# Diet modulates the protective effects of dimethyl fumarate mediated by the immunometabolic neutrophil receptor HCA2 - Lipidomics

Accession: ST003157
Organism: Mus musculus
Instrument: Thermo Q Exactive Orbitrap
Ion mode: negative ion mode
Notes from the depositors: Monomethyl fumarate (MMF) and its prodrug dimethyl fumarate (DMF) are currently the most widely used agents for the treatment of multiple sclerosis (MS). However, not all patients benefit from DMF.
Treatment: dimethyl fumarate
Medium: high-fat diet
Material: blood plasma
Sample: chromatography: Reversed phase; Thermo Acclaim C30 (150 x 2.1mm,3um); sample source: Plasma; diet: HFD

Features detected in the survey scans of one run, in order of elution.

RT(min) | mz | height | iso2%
13.00 | 1001.592 | 3.0e5 | -
13.00 | 1915.216 | 2.9e5 | 63
13.00 | 1802.298 | 2.8e5 | 61
13.00 | 870.623 | 2.7e5 | -
13.00 | 937.664 | 2.6e5 | -
13.00 | 845.636 | 2.6e5 | -
13.00 | 1892.162 | 2.2e5 | 62
13.00 | 2590.889 | 2.1e5 | -
13.00 | 832.675 | 2.1e5 | -
13.00 | 890.569 | 2.1e5 | 46
13.00 | 438.098 | 1.9e5 | -
13.00 | 913.621 | 1.9e5 | -
13.00 | 899.688 | 1.7e5 | -
13.00 | 872.652 | 1.6e5 | -
13.00 | 1870.284 | 1.5e5 | -
13.00 | 1005.653 | 1.3e5 | -
13.00 | 981.606 | 1.2e5 | -
13.00 | 917.587 | 1.2e5 | -
13.00 | 2771.792 | 1.2e5 | -
13.00 | 1238.817 | 1.1e5 | -
13.00 | 1023.576 | 1.0e5 | -
13.00 | 1857.184 | 1.0e5 | -
13.00 | 1015.607 | 9.5e4 | -
13.00 | 1633.230 | 9.1e4 | -
13.00 | 1701.217 | 8.0e4 | -
13.00 | 1861.250 | 7.4e4 | -
13.00 | 1098.542 | 7.0e4 | -
13.00 | 1128.534 | 6.8e4 | -
13.00 | 1053.607 | 6.2e4 | -
13.00 | 1906.186 | 5.9e4 | -
13.00 | 1060.541 | 5.8e4 | -
13.06 | 1983.202 | 2.1e5 | 55
13.06 | 1114.513 | 2.0e5 | -
13.06 | 1069.577 | 1.8e5 | -
13.06 | 958.557 | 1.6e5 | -
13.06 | 1050.588 | 1.6e5 | -
13.06 | 1182.501 | 1.3e5 | -
13.06 | 1939.282 | 1.3e5 | -
13.06 | 1073.636 | 1.2e5 | -
13.06 | 2051.190 | 1.1e5 | 66
13.06 | 1117.580 | 9.5e4 | -
13.06 | 1076.611 | 9.0e4 | -
13.06 | 1205.554 | 8.8e4 | -
13.06 | 985.572 | 8.7e4 | -
13.06 | 1035.662 | 8.2e4 | -
13.06 | 955.589 | 8.1e4 | -
13.06 | 1030.555 | 7.1e4 | -
13.06 | 941.643 | 7.0e4 | -
13.06 | 1008.627 | 6.9e4 | -
13.06 | 1166.530 | 6.2e4 | -
13.06 | 1012.609 | 6.1e4 | -
13.11 | 1127.610 | 6.4e5 | 22
13.11 | 1172.546 | 4.5e5 | 20
13.11 | 1195.600 | 3.5e5 | -
13.11 | 1240.532 | 2.3e5 | -
13.11 | 1263.585 | 1.9e5 | -
13.11 | 1331.572 | 1.5e5 | -
13.11 | 1308.520 | 1.4e5 | -
13.11 | 1118.577 | 1.3e5 | -
13.11 | 1026.544 | 1.3e5 | 55
13.11 | 1186.565 | 1.2e5 | -
13.11 | 976.629 | 1.1e5 | -
13.11 | 1376.509 | 1.0e5 | -
13.11 | 1049.593 | 1.0e5 | -
13.11 | 1141.627 | 1.0e5 | -
13.11 | 1053.559 | 9.9e4 | -
13.11 | 1094.526 | 9.1e4 | -
13.11 | 1250.486 | 8.2e4 | -
13.11 | 1162.514 | 7.9e4 | -
13.11 | 1121.546 | 6.6e4 | -
13.11 | 1144.600 | 6.5e4 | -
13.11 | 1399.563 | 6.1e4 | -
13.11 | 1080.598 | 5.4e4 | -
13.17 | 982.693 | 1.4e5 | -
13.17 | 764.527 | 1.4e5 | -
13.17 | 686.426 | 6.5e4 | -
13.17 | 1444.499 | 3.9e4 | -
13.21 | 826.645 | 4.4e5 | -
13.21 | 1211.803 | 2.6e5 | -
13.21 | 780.639 | 2.4e5 | -
13.21 | 498.785 | 1.9e5 | -
13.21 | 512.801 | 1.7e5 | -
13.21 | 1165.797 | 1.6e5 | -
13.21 | 483.798 | 1.3e5 | -
13.21 | 352.854 | 1.3e5 | -
13.21 | 718.542 | 1.2e5 | -
13.21 | 469.782 | 1.2e5 | -
13.21 | 514.801 | 9.6e4 | -
13.21 | 500.785 | 9.5e4 | -
13.21 | 428.070 | 8.8e4 | -
13.21 | 658.396 | 8.5e4 | -
13.21 | 786.603 | 8.4e4 | -
13.21 | 336.860 | 4.8e4 | -
13.25 | 860.584 | 3.7e5 | -
13.25 | 1548.879 | 1.9e5 | 77
13.25 | 709.555 | 1.3e5 | -
13.25 | 1616.865 | 7.5e4 | -
13.25 | 928.572 | 5.8e4 | -
13.25 | 1279.790 | 5.5e4 | -
13.25 | 956.594 | 5.2e4 | -
13.25 | 1782.212 | 4.4e4 | -
13.25 | 786.527 | 4.2e4 | -
13.29 | 754.623 | 6.3e5 | 14
13.29 | 926.614 | 6.0e5 | 16
13.29 | 844.550 | 5.0e5 | 15
13.29 | 796.550 | 4.7e5 | 12
13.29 | 994.602 | 3.6e5 | 22
13.29 | 950.614 | 3.6e5 | 21
13.29 | 798.605 | 3.2e5 | -
13.29 | 912.539 | 2.5e5 | 18
13.29 | 980.526 | 1.8e5 | 28
13.29 | 864.537 | 1.7e5 | -
13.29 | 932.526 | 1.3e5 | -
13.29 | 822.608 | 1.3e5 | -
13.29 | 856.609 | 1.0e5 | -
13.29 | 934.618 | 1.0e5 | -
13.29 | 819.620 | 9.4e4 | -
13.29 | 1000.514 | 9.1e4 | -
13.29 | 767.610 | 7.2e4 | -
13.29 | 922.496 | 7.1e4 | -
13.29 | 1068.500 | 6.9e4 | -
13.29 | 1115.616 | 5.4e4 | -
13.29 | 1072.543 | 4.8e4 | -
13.29 | 1821.217 | 4.5e4 | -
13.29 | 1136.488 | 4.1e4 | -
13.29 | 916.582 | 4.0e4 | -
13.29 | 997.561 | 3.8e4 | -
13.29 | 1140.532 | 3.7e4 | -
13.34 | 1033.611 | 5.0e5 | 13
13.34 | 777.474 | 3.4e5 | -
13.34 | 1101.598 | 3.1e5 | 16
13.34 | 767.445 | 3.1e5 | 30
13.34 | 1018.603 | 2.2e5 | 23
13.34 | 1169.586 | 2.2e5 | 15
13.34 | 878.407 | 1.9e5 | -
13.34 | 1086.591 | 1.4e5 | 21
13.34 | 1237.573 | 1.4e5 | -
13.34 | 1048.515 | 1.2e5 | 28
13.34 | 1305.560 | 9.8e4 | -
13.34 | 1154.579 | 9.5e4 | -
13.34 | 975.579 | 9.2e4 | -
13.34 | 868.378 | 8.7e4 | -
13.34 | 979.643 | 8.4e4 | -
13.34 | 757.417 | 8.3e4 | -
13.34 | 1043.567 | 8.0e4 | -
13.34 | 1116.503 | 7.8e4 | -
13.34 | 771.578 | 7.7e4 | -
13.34 | 632.551 | 7.5e4 | -
13.34 | 911.655 | 7.1e4 | -
13.34 | 843.667 | 7.0e4 | -
13.34 | 1222.563 | 6.4e4 | -
13.34 | 887.606 | 6.3e4 | -
13.34 | 759.415 | 6.0e4 | -
13.34 | 1111.555 | 5.4e4 | -
13.34 | 1091.566 | 5.3e4 | -
13.34 | 649.543 | 5.2e4 | -
13.34 | 1047.627 | 5.1e4 | -
13.34 | 1290.550 | 4.6e4 | -
13.34 | 1441.537 | 4.4e4 | -
13.34 | 792.598 | 4.4e4 | -
13.34 | 1004.555 | 4.3e4 | -
13.34 | 1184.498 | 4.2e4 | -
13.34 | 966.572 | 4.2e4 | -
13.34 | 848.594 | 4.0e4 | -
13.34 | 1251.588 | 3.7e4 | -
13.34 | 1184.606 | 3.7e4 | -
13.40 | 880.535 | 1.1e5 | -
13.40 | 1373.549 | 7.5e4 | -
13.40 | 1159.555 | 4.1e4 | -
13.40 | 1179.542 | 4.1e4 | -
13.45 | 812.547 | 2.2e5 | -
13.45 | 824.621 | 9.7e4 | -
13.45 | 948.523 | 8.7e4 | -
13.45 | 881.681 | 6.0e4 | -
13.45 | 1016.510 | 5.9e4 | -
13.45 | 1084.496 | 4.2e4 | -
13.47 | 1468.895 | 6.7e5 | 38
13.47 | 1456.895 | 3.9e5 | 37
13.47 | 838.601 | 3.2e5 | -
13.47 | 1536.882 | 1.0e5 | -
13.47 | 688.592 | 5.0e4 | -
13.47 | 1604.868 | 4.1e4 | -
13.47 | 1042.564 | 4.0e4 | -
13.50 | 842.633 | 6.2e5 | 31
13.50 | 868.648 | 3.3e5 | -
13.50 | 1381.863 | 1.8e5 | 37
13.50 | 722.517 | 1.6e5 | -
13.50 | 896.688 | 1.5e5 | -
13.50 | 940.685 | 1.2e5 | -
13.50 | 1449.852 | 9.4e4 | 49
13.50 | 934.661 | 9.2e4 | -
13.50 | 906.587 | 8.0e4 | -
13.50 | 1524.881 | 7.2e4 | -
13.50 | 974.575 | 6.2e4 | -
13.50 | 790.579 | 5.6e4 | -
13.50 | 1100.840 | 5.2e4 | -
13.50 | 1008.674 | 4.3e4 | -
13.50 | 1110.550 | 4.2e4 | -
13.50 | 910.617 | 3.7e4 | -
13.50 | 1004.622 | 3.6e4 | -
